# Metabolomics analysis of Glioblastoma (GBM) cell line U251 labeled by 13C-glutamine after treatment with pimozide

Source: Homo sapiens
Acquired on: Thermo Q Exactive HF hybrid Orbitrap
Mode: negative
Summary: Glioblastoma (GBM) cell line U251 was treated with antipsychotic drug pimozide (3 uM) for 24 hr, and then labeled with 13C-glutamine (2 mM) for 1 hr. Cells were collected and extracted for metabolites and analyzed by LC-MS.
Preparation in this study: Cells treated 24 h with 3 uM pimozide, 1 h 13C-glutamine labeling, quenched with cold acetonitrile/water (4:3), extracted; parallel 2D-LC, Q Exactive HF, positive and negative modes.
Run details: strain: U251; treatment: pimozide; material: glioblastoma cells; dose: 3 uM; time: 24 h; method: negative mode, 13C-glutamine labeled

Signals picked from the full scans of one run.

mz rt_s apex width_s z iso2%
126.881 62 1.4e6 1 - -
88.040 62 1.0e6 1 - -
128.878 62 9.1e5 1 - -
134.047 62 7.3e5 1 - -
179.056 62 1.5e6 1 - -
170.871 62 9.3e5 1 - -
172.868 62 6.3e5 1 - -
116.972 62 5.9e5 1 - -
129.976 62 4.8e5 1 - -
140.918 62 3.3e5 1 - -
128.892 62 2.9e5 2 - -
172.022 62 2.8e5 1 - -
240.928 62 2.1e5 1 - -
145.999 62 2.0e5 1 - -
180.899 62 1.9e5 1 - -
126.003 62 1.8e5 1 - -
230.899 62 1.4e6 1 - -
290.855 62 1.1e6 1 - -
296.890 62 9.8e5 1 - -
302.835 62 8.8e5 1 - -
235.056 62 7.5e5 1 - -
298.887 62 5.9e5 1 - -
238.931 62 5.8e5 1 - -
323.146 62 5.2e5 1 - -
356.845 62 4.9e5 1 - -
420.748 62 4.6e5 1 - -
330.141 62 4.6e5 1 - -
354.848 62 4.5e5 1 - -
360.793 62 4.1e5 1 - -
414.804 62 4.0e5 1 - -
422.745 62 3.6e5 1 - -
130.889 62 3.2e5 1 - -
200.023 62 3.1e5 1 - -
412.808 62 3.0e5 1 - -
163.991 62 3.0e5 1 - -
276.024 62 2.9e5 1 - -
244.876 62 2.8e5 1 - -
536.666 62 2.8e5 1 - -
538.664 62 2.7e5 1 - -
366.760 62 2.7e5 2 - -
118.969 62 2.7e5 1 - -
472.763 62 2.6e5 1 - -
391.941 62 2.5e5 1 - -
275.951 62 2.2e5 1 - -
408.771 62 2.0e5 1 - -
246.874 62 2.0e5 1 - -
346.816 62 1.8e6 1 - -
344.820 62 1.6e6 1 - -
396.744 62 1.6e6 2 - -
452.705 62 1.5e6 2 - -
296.801 62 1.4e6 1 - -
234.868 62 1.4e6 2 - -
392.750 62 1.4e6 2 - -
352.761 62 1.3e6 2 - -
383.908 62 1.2e6 4 - -
118.931 62 1.1e6 1 - -
404.775 62 1.0e6 1 - -
170.944 62 1.0e6 1 - -
348.814 62 1.0e6 1 - -
354.759 62 9.5e5 2 - -
410.716 62 9.4e5 2 - -
236.845 62 8.8e5 1 - -
462.733 62 8.4e5 1 - -
234.848 62 8.2e5 1 - -
161.994 62 8.2e5 2 - -
350.765 62 8.0e5 2 - -
294.824 62 8.0e5 2 - -
304.832 62 7.5e5 1 - -
222.915 62 7.1e5 1 - -
406.772 62 6.7e5 1 - -
362.790 62 6.6e5 1 - -
468.678 62 6.2e5 1 - -
350.785 62 6.2e5 2 - -
402.778 62 6.1e5 1 - -
291.118 62 5.3e5 1 - -
522.689 62 5.0e5 1 - -
478.707 62 5.0e5 1 - -
572.615 62 5.0e5 1 - -
520.692 62 4.8e5 1 - -
568.622 62 4.7e5 1 - -
584.597 62 4.3e5 1 - -
333.983 62 4.2e5 1 - -
472.672 62 4.2e5 1 - -
164.909 62 4.0e5 1 - -
338.833 62 3.9e5 1 - -
480.705 62 3.9e5 1 - -
602.574 62 3.6e5 1 - -
524.637 62 3.4e5 1 - -
486.669 62 3.2e5 2 - -
393.938 62 3.0e5 1 - -
238.842 62 2.9e5 1 - -
574.612 62 2.9e5 1 - -
244.897 62 2.9e5 1 - -
470.764 62 2.8e5 1 - -
615.745 62 2.8e5 1 - -
510.622 62 2.7e5 1 - -
617.742 62 2.6e5 2 - -
458.691 62 2.6e5 1 - -
350.808 62 2.1e5 1 - -
213.077 62 1.9e5 1 - -
310.797 62 1.8e5 1 - -
394.746 63 1.8e6 2 - -
454.702 63 1.6e6 2 - -
282.823 63 1.1e6 1 - -
164.957 63 1.1e6 1 - -
236.865 63 9.0e5 2 - -
512.659 63 8.7e5 1 - -
352.783 63 8.1e5 2 - -
450.708 63 8.1e5 1 - -
381.913 63 7.3e5 2 - -
186.038 63 7.2e5 1 - -
292.827 63 7.2e5 2 - -
412.714 63 6.8e5 1 - -
470.675 63 6.4e5 2 - -
347.927 63 6.2e5 2 - -
408.721 63 6.0e5 1 - -
514.655 63 5.8e5 2 - -
457.842 63 5.7e5 2 - -
526.636 63 4.5e5 1 - -
586.598 63 4.4e5 1 - -
460.735 63 4.2e5 1 - -
212.021 63 4.1e5 2 - -
138.921 63 3.9e5 1 - -
298.798 63 3.7e5 1 - -
546.624 63 3.6e5 1 - -
368.757 63 3.6e5 1 - -
418.751 63 3.4e5 1 - -
399.883 63 3.4e5 1 - -
582.596 63 3.3e5 1 - -
364.787 63 3.3e5 1 - -
580.647 63 3.3e5 1 - -
503.634 63 2.8e5 1 - -
555.788 63 2.8e5 2 - -
335.980 63 2.0e5 1 - -
660.543 63 1.9e5 1 - -
380.740 63 1.8e5 1 - -
340.782 63 8.1e5 2 - -
439.871 63 7.7e5 2 - -
456.698 63 7.4e5 2 - -
464.730 63 6.6e5 1 - -
398.741 63 6.4e5 2 - -
170.855 63 5.4e5 2 - -
410.743 63 5.2e5 2 - -
121.944 63 5.1e5 2 - -
120.928 63 4.8e5 1 - -
544.624 63 4.6e5 1 - -
466.681 63 4.2e5 1 - -
520.647 63 3.8e5 2 - -
588.596 63 3.7e5 1 - -
356.756 63 3.7e5 1 - -
306.829 63 3.5e5 1 - -
792.427 63 3.4e5 1 - -
794.424 63 3.3e5 2 - -
298.114 63 3.3e5 1 - -
513.804 63 3.1e5 2 - -
465.841 63 3.1e5 2 - -
485.666 63 2.0e5 1 - -
296.820 63 1.9e5 2 - -
493.653 63 1.8e5 1 - -
551.613 63 1.8e5 1 - -
510.663 63 8.7e5 2 - -
203.029 63 3.1e5 1 - -
566.626 63 2.9e5 1 - -
578.650 63 2.7e5 1 - -
516.645 63 2.3e5 1 - -
508.667 63 4.9e5 2 - -
544.628 63 4.5e5 1 - -
468.702 63 4.0e5 1 - -
517.796 63 4.0e5 2 - -
354.780 63 3.6e5 2 - -
530.629 63 3.5e5 1 - -
463.844 63 3.2e5 1 - -
501.635 63 3.1e5 1 - -
310.777 63 2.6e5 1 - -
168.858 63 1.5e6 2 - -
274.792 63 9.3e5 2 - -
386.760 63 8.6e5 2 - -
156.878 63 7.6e5 2 - -
291.926 63 6.6e5 1 - -
570.619 63 6.6e5 2 - -
302.745 63 6.4e5 2 - -
235.965 63 5.9e5 1 - -
409.841 63 5.4e5 1 - -
459.839 63 5.1e5 1 - -
351.882 63 4.7e5 1 - -
348.772 63 4.0e5 1 - -
243.923 63 4.0e5 1 - -
676.512 63 3.9e5 1 - -
812.395 63 3.8e5 1 - -
455.846 63 3.3e5 1 - -
504.672 63 3.1e5 2 - -
407.883 63 3.0e5 2 - -
448.714 63 3.0e5 2 - -
414.713 63 2.5e5 1 - -
516.649 63 2.5e5 1 - -
382.720 63 1.7e6 2 - -
288.769 63 1.7e6 2 - -
576.564 63 1.6e6 2 - -
458.650 63 1.6e6 2 - -
224.819 63 1.5e6 2 - -
388.758 63 1.5e6 2 - -
558.594 63 1.5e6 2 - -
340.736 63 1.4e6 2 - -
166.860 63 1.3e6 2 - -
574.566 63 1.2e6 2 - -
233.968 63 1.1e6 2 - -
390.756 63 1.0e6 2 - -
506.626 63 9.5e5 2 - -
448.668 63 8.5e5 1 - -
300.748 63 7.5e5 2 - -
456.653 63 7.0e5 2 - -
557.785 63 6.7e5 2 - -
274.839 63 6.6e5 2 - -
618.551 63 6.5e5 1 1 90
293.923 63 6.4e5 2 - -
390.709 63 6.2e5 2 - -
592.537 63 6.0e5 1 - -
514.611 63 5.7e5 1 - -
515.800 63 5.6e5 2 - -
341.925 63 5.6e5 3 - -
344.778 63 5.4e5 2 - -
476.621 63 5.1e5 1 - -
288.816 63 5.1e5 2 - -
810.397 63 5.0e5 1 - -
358.707 63 4.9e5 2 - -
594.535 63 4.9e5 1 - -
634.523 63 4.9e5 1 - -
168.836 63 4.7e5 1 - -
402.736 63 4.6e5 2 - -
406.730 63 4.5e5 1 - -
534.579 63 4.4e5 1 - -
478.618 63 4.2e5 2 - -
503.820 63 4.1e5 2 - -
484.672 63 4.1e5 2 - -
542.629 63 4.1e5 1 - -
416.665 63 4.0e5 2 - -
467.799 63 3.9e5 1 - -
426.715 63 3.8e5 1 - -
406.683 63 3.8e5 1 - -
411.838 63 3.8e5 1 - -
349.885 63 3.7e5 1 - -
508.623 63 3.6e5 1 - -
566.581 63 3.6e5 2 - -
616.554 63 3.6e5 1 - -
796.422 63 3.4e5 1 - -
622.544 63 3.2e5 1 - -
692.483 63 3.1e5 1 - -
522.642 63 3.1e5 1 - -
532.581 63 2.7e5 1 - -
295.920 63 2.1e5 1 - -
408.747 63 1.9e5 2 - -
388.712 63 1.8e6 2 - -
518.606 63 1.6e6 2 - -
328.803 63 1.6e6 5 - -
578.561 63 1.6e6 2 - -
119.947 63 1.4e6 3 - -
520.603 63 1.4e6 2 - -
441.867 63 1.4e6 3 - -
462.645 63 1.3e6 2 - -
516.609 63 1.3e6 2 - -
499.826 63 1.2e6 2 - -
404.686 63 1.1e6 2 - -
228.813 63 1.1e6 2 - -
346.727 63 1.1e6 2 - -
112.896 63 1.1e6 3 - -
501.823 63 1.0e6 2 - -
440.679 63 1.0e6 2 - -
332.798 63 1.0e6 4 - -
443.864 63 9.8e5 3 - -
564.584 63 9.7e5 2 - -
398.695 63 8.0e5 2 - -
332.750 63 7.4e5 2 - -
580.557 63 7.3e5 2 - -
498.638 63 6.5e5 2 - -
522.599 63 6.5e5 2 - -
559.783 63 6.4e5 2 - -
170.833 63 6.3e5 3 - -
346.775 63 6.3e5 3 - -
404.733 63 6.2e5 2 - -
636.520 63 5.8e5 1 - -
464.641 63 5.4e5 2 - -
418.663 63 5.2e5 1 - -
172.831 63 4.8e5 1 - -
339.928 63 4.8e5 3 - -
420.660 63 4.3e5 1 - -
808.399 63 4.2e5 1 - -
360.704 63 4.2e5 2 - -
474.624 63 4.2e5 1 - -
556.597 63 4.0e5 2 - -
412.741 63 3.9e5 2 - -
590.541 63 3.8e5 1 - -
446.716 63 3.7e5 1 - -
572.569 63 3.7e5 1 - -
131.083 63 3.6e5 3 - -
230.810 63 3.5e5 2 - -
523.799 63 3.4e5 2 - -
536.576 63 1.9e5 2 - -
245.920 63 1.8e5 2 - -
497.829 64 5.4e5 2 - -
298.751 64 4.6e5 1 - -
506.671 64 3.9e5 2 - -
575.754 64 3.9e5 2 - -
573.759 64 3.8e5 2 - -
405.886 64 3.7e5 2 - -
239.924 64 3.5e5 2 - -
467.944 64 1.9e5 1 - -
524.788 64 3.9e5 1 - -
104.035 64 1.6e6 4 - -
420.852 64 6.6e5 1 - -
522.792 64 5.7e5 1 - -
224.011 64 3.9e5 3 - -
384.953 64 2.3e5 2 - -
407.989 64 2.3e5 1 - -
478.810 64 2.3e5 1 - -
404.879 64 1.4e6 2 - -
464.834 64 9.1e5 1 - -
408.873 64 8.4e5 2 - -
401.859 64 8.1e5 2 - -
422.849 64 7.7e5 2 - -
399.861 64 7.0e5 1 - -
466.831 64 6.9e5 1 - -
462.836 64 6.5e5 1 - -
281.969 64 6.4e5 2 - -
480.808 64 5.6e5 1 - -
445.859 64 4.6e5 1 - -
283.964 64 4.5e5 3 - -
246.046 64 4.3e5 2 - -
243.956 64 4.0e5 4 - -
520.794 64 2.7e5 1 - -
403.856 64 2.5e5 1 - -
540.762 64 2.1e5 1 - -
415.835 64 2.0e5 1 - -
181.966 64 1.5e6 4 - -
156.043 64 5.9e5 2 - -
417.833 64 4.4e5 1 - -
297.882 64 4.4e5 2 - -
482.804 64 4.1e5 1 - -
357.839 64 2.5e5 3 - -
364.891 64 8.0e5 2 - -
152.067 64 6.3e5 4 - -
357.877 64 2.4e5 1 - -
526.833 64 2.3e5 1 - -
366.888 64 2.3e5 1 - -
188.052 65 1.6e6 4 - -
306.932 65 1.3e6 4 - -
219.046 65 1.2e6 2 - -
324.938 65 8.8e5 4 - -
292.956 65 8.1e5 4 - -
134.037 65 8.0e5 2 - -
240.958 65 7.8e5 2 - -
362.894 65 7.6e5 2 - -
350.914 65 7.3e5 3 - -
299.919 65 7.0e5 3 - -
301.916 65 6.6e5 1 - -
276.935 65 4.7e5 4 - -
424.847 65 4.5e5 2 - -
287.939 65 2.5e5 1 - -
130.042 65 2.2e5 6 - -
359.875 65 1.8e5 1 - -
304.936 65 1.7e6 2 - -
364.061 65 1.2e6 4 - -
263.960 65 9.4e5 5 - -
343.900 65 8.5e5 2 - -
286.955 65 6.9e5 1 - -
405.054 65 6.4e5 1 - -
479.977 65 5.8e5 1 - -
427.037 65 5.7e5 1 - -
324.130 65 5.5e5 2 - -
486.992 65 4.9e5 1 - -
404.071 65 2.8e5 2 - -
211.970 65 2.5e5 1 - -
221.975 65 2.3e5 1 - -
168.028 65 1.7e6 5 - -
152.060 65 1.3e6 5 - -
218.034 65 1.3e6 3 - -
241.960 65 1.1e6 4 - -
219.978 65 1.1e6 4 - -
248.974 65 1.0e6 4 - -
341.903 65 9.4e5 2 - -
345.944 65 8.5e5 2 - -
297.106 65 7.7e5 3 - -
323.107 65 6.4e5 1 - -
484.994 65 5.6e5 2 - -
183.963 65 5.3e5 4 - -
345.089 65 4.5e5 1 - -
235.941 65 2.6e5 1 - -
236.040 65 2.4e5 2 - -
208.008 65 2.4e5 4 - -
126.003 65 2.0e5 2 - -
261.963 65 1.5e6 4 - -
253.010 65 1.2e6 5 - -
408.920 65 1.1e6 5 - -
171.006 65 9.0e5 6 - -
250.860 65 8.0e5 12 - -
189.989 65 7.6e5 3 - -
294.069 65 6.8e5 2 - -
298.059 65 5.7e5 1 - -
206.967 65 4.8e5 5 - -
321.918 65 2.9e5 4 - -
366.935 65 2.5e5 5 - -
